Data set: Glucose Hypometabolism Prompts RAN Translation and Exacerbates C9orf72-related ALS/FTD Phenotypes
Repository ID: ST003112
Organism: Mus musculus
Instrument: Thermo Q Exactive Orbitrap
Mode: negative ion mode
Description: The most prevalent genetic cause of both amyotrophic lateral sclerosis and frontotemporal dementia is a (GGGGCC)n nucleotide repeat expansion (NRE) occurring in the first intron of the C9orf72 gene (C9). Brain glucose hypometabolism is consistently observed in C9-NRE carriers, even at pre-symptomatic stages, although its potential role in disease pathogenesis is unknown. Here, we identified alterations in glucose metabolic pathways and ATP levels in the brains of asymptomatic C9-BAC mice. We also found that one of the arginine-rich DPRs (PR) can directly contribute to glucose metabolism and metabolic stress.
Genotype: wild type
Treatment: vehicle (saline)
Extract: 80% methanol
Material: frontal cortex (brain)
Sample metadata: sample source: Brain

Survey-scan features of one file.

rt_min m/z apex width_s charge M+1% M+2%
16.02 89.024 3.9e6 7 - - -
16.05 173.009 1.2e6 13 1 7 1
16.07 129.019 1.9e6 16 1 5 1
16.09 89.024 3.8e6 12 - - -
16.27 89.024 4.0e6 7 - - -
16.52 179.014 7.0e5 91 - - -
16.57 89.024 3.7e6 12 - - -
16.63 89.024 4.1e6 15 - - -
16.66 235.953 3.6e5 84 - - -
16.68 172.958 1.7e6 96 - - -
16.68 232.979 5.2e5 107 - - -
16.68 121.031 3.3e5 334 - - -
16.70 89.024 4.2e6 15 - - -
16.84 141.017 4.2e6 117 - - -
16.86 130.087 5.7e5 125 - - -
17.04 129.019 3.4e5 19 - - -
17.09 89.024 3.5e6 5 - - -
17.11 88.004 5.0e5 11 - - -
17.18 320.062 1.0e6 12 1 13 2
17.22 89.024 4.1e6 11 - - -
17.27 194.906 9.1e5 82 - - -
17.31 88.004 4.9e5 12 - - -
17.34 221.025 1.0e6 156 - - -
17.36 179.014 9.2e5 54 1 5 2
17.36 137.003 3.4e5 135 - - -
17.40 101.024 6.0e5 18 - - -
17.43 99.006 5.4e5 142 - - -
17.52 172.958 1.5e6 18 - - -
